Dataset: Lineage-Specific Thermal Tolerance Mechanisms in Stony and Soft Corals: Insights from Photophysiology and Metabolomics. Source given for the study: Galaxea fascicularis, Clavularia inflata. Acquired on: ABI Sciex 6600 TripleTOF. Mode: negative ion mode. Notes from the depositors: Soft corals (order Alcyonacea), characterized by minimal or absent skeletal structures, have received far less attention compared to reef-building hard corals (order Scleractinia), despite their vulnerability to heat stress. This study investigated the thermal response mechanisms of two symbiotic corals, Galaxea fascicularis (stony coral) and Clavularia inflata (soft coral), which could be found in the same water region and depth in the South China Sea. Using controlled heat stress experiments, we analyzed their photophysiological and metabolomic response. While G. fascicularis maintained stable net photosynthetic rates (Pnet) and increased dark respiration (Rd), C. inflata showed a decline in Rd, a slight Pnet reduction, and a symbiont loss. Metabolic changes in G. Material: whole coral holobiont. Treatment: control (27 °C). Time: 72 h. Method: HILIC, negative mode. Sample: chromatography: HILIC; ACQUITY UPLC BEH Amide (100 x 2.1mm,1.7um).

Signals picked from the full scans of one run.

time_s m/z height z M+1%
584 136.936 1.0e4 - -
584 310.901 4.3e3 1 21
584 313.930 4.0e3 1 22
584 155.947 3.8e3 - -
584 156.944 3.1e3 - -
584 274.881 2.8e3 - -
584 293.890 2.2e3 - -
584 292.891 1.1e4 - -
584 560.874 3.5e3 - -
584 286.912 3.2e3 - -
584 234.921 2.9e3 - -
584 294.889 2.4e3 - -
586 560.873 3.8e3 - -
586 208.934 3.2e3 - -
588 339.907 5.6e3 - -
590 339.923 3.7e3 1 33
591 396.865 3.7e3 - -
594 194.906 2.6e4 - -
594 272.883 1.1e4 1 24
594 257.929 2.5e3 - -
596 335.902 4.3e3 - -
597 300.969 3.8e3 - -
597 336.898 1.8e4 - -
599 318.887 2.2e3 - -
600 358.879 4.5e3 - -
602 440.871 4.1e3 - -
603 316.884 1.9e3 - -
607 312.908 1.9e3 - -
614 394.865 1.9e3 - -
616 465.881 2.0e3 - -
616 318.889 2.4e3 1 26
616 330.919 2.2e3 1 22
616 421.875 2.0e3 - -
616 362.895 2.0e3 - -
617 258.921 1.6e4 - -
617 339.927 1.6e4 1 22
617 380.905 4.6e3 1 32
617 257.925 4.6e3 - -
617 338.930 3.8e3 - -
617 343.898 3.7e3 - -
617 357.937 3.2e3 1 24
617 280.903 2.9e3 1 14
617 300.968 2.9e3 1 22
617 284.267 2.6e3 - -
617 312.909 2.1e3 1 30
617 276.931 2.1e3 - -
617 379.908 2.0e3 - -
617 484.878 2.0e3 1 35
618 259.921 3.3e3 - -
618 421.872 1.9e3 - -
621 249.727 6.9e3 - -
621 260.919 2.3e3 - -
623 249.758 5.0e3 - -
623 318.889 2.4e3 1 21
628 198.954 2.1e3 - -
643 60.993 1.4e4 - -
645 188.939 2.4e3 - -
661 316.889 4.9e3 1 21
668 96.960 4.6e3 - -
689 239.061 1.9e3 - -
695 305.818 2.7e3 - -
706 180.032 2.5e3 - -
